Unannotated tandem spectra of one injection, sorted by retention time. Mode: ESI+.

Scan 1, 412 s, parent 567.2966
567.296   1000 | 494.270   233 | 479.247   168 | 565.243   119 | 407.217   117 | 421.228   106 | 422.245   106 | 537.246   104 | 133.085   102 | 327.230   100

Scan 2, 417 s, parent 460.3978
460.401   1000 | 236.149   53 | 184.048   48 | 156.082   44 | 235.119   44 | 130.055   40 | 416.161   39 | 297.101   38 | 359.159   38 | 387.214   38

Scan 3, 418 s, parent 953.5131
337.105   1000 | 338.104   168 | 482.387   146 | 211.092   104 | 637.080   103 | 436.168   86 | 717.302   86 | 835.095   84 | 293.170   81 | 244.019   80

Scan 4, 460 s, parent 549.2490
549.250   1000 | 521.252   830 | 449.229   226 | 522.261   223 | 433.201   152 | 493.258   142 | 461.279   129 | 421.233   124 | 55.031   110 | 239.119   110

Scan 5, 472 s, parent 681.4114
681.414   1000 | 603.380   312 | 527.306   266 | 275.136   190 | 621.402   177 | 105.074   173 | 177.087   160 | 331.226   160 | 449.280   160 | 138.101   154

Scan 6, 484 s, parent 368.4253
368.428   1000 | 238.106   141 | 143.091   118 | 189.112   109 | 210.002   107 | 212.931   105 | 278.131   103 | 267.084   100 | 196.074   85 | 250.012   83

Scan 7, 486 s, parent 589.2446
589.245   1000 | 529.223   288 | 530.228   203 | 487.251   179 | 471.216   149 | 454.135   115 | 165.092   113 | 211.084   113 | 513.542   113 | 457.224   110

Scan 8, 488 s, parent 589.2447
589.243   1000 | 529.218   230 | 530.230   108 | 485.234   107 | 531.230   103 | 513.222   52 | 472.217   50 | 502.239   50 | 377.192   46 | 516.219   41

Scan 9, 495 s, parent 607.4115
607.412   1000 | 515.347   51 | 449.302   42 | 501.337   36 | 590.409   35 | 475.320   33 | 561.906   32 | 134.066   31 | 516.356   30 | 467.291   30

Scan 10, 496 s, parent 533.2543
515.246   1000 | 533.260   944 | 507.266   798 | 516.240   732 | 508.271   541 | 434.245   475 | 447.237   429 | 462.239   379 | 520.267   374 | 506.228   364

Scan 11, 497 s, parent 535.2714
535.271   1000 | 507.277   189 | 447.221   133 | 435.254   101 | 508.274   66 | 515.246   52 | 509.282   48 | 449.225   48 | 433.199   44 | 462.239   35

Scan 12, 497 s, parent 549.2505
549.248   1000 | 503.245   353 | 521.259   241 | 478.263   215 | 476.221   204 | 477.272   204 | 477.220   167 | 504.246   158 | 501.203   129 | 447.197   122

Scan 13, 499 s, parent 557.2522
557.251   1000 | 498.278   349 | 441.236   230 | 121.104   166 | 92.020   153 | 197.078   143 | 224.033   143 | 145.932   138 | 497.282   138 | 197.120   132

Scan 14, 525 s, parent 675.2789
587.263   1000 | 675.279   957 | 588.265   821 | 584.243   388 | 643.253   299 | 615.254   296 | 585.243   284 | 645.247   182 | 555.247   147 | 616.259   141

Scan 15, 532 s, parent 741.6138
741.613   1000 | 380.315   407 | 381.318   193 | 116.072   133 | 265.252   97 | 439.384   83 | 533.472   59 | 117.074   58 | 367.323   58 | 137.145   57

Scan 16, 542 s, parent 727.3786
337.103   1000 | 338.108   374 | 184.072   156 | 128.961   150 | 347.795   144 | 119.087   142 | 216.946   132 | 398.105   128 | 319.047   125 | 65.091   121

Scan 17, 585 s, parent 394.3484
394.346   1000 | 134.098   439 | 184.888   81 | 105.076   79 | 323.267   70 | 239.138   64 | 158.997   60 | 191.019   57 | 296.872   57 | 335.156   56

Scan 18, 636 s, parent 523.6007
523.599   1000 | 216.918   254 | 235.101   242 | 177.108   236 | 309.277   209 | 521.282   200 | 211.049   197 | 258.196   197 | 230.038   194 | 379.256   191

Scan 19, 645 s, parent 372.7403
272.163   1000 | 151.011   974 | 165.131   623 | 302.180   614 | 177.048   605 | 162.997   561 | 90.978   535 | 256.124   535 | 262.253   535 | 359.680   535

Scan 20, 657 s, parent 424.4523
424.451   1000 | 367.220   247 | 195.126   150 | 163.030   137 | 164.972   125 | 190.021   124 | 369.153   122 | 137.063   117 | 218.916   113 | 278.874   112

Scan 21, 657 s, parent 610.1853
355.073   1000 | 239.095   951 | 285.010   567 | 299.065   521 | 356.072   431 | 149.045   318 | 357.072   300 | 221.084   235 | 241.096   223 | 167.055   220

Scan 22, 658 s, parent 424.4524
424.448   1000 | 162.977   142 | 216.935   142 | 367.230   136 | 123.046   133 | 265.145   127 | 183.106   123 | 106.040   122 | 104.013   120 | 125.060   118

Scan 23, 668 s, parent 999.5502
337.107   1000 | 338.112   226 | 686.439   141 | 685.438   90 | 216.919   89 | 218.922   89 | 244.881   87 | 541.348   86 | 555.237   86 | 266.854   83

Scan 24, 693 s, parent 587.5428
587.547   1000 | 460.331   173 | 193.007   171 | 165.120   158 | 161.101   155 | 459.327   155 | 247.928   153 | 139.114   148 | 216.929   148 | 265.111   148

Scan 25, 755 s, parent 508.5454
508.545   1000 | 331.169   112 | 80.948   101 | 122.058   101 | 162.055   101 | 88.076   95 | 136.962   94 | 285.304   94 | 200.202   93 | 133.088   91

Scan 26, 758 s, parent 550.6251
550.627   1000 | 162.997   242 | 547.314   188 | 163.052   159 | 547.374   153 | 153.089   149 | 148.014   147 | 263.922   147 | 82.944   132 | 365.124   130

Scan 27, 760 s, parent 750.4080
709.376   1000 | 711.377   774 | 710.388   627 | 221.026   252 | 226.953   214 | 712.379   183 | 218.916   174 | 510.560   174 | 197.027   170 | 221.165   170

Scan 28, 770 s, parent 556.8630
226.950   1000 | 216.925   727 | 218.919   448 | 350.035   214 | 297.973   188 | 278.921   185 | 366.229   182 | 249.152   180 | 259.137   174 | 296.138   174

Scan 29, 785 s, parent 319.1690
319.169   1000 | 278.141   475 | 213.117   417 | 238.112   302 | 237.117   265 | 214.119   145 | 212.103   139 | 215.093   127 | 261.118   126 | 176.124   105

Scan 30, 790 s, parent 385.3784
324.326   1000 | 325.329   390 | 215.117   122 | 342.345   122 | 143.098   115 | 51.971   103 | 323.220   103 | 166.110   101 | 149.105   98 | 202.110   98

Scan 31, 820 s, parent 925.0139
922.009   1000 | 923.017   168 | 922.140   62 | 922.255   55 | 579.820   53 | 704.882   52 | 504.836   49 | 381.151   48 | 125.033   47 | 805.594   47

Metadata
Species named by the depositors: Porites
Acquired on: maXis
Study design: Metabolomics of coral and algal interface samples, with Porites coral listed as the organism. Blanks and pooled QC runs are included.
Method: maXis QTOF
Project: Coral Interface Metabolomics
Tags: Coral
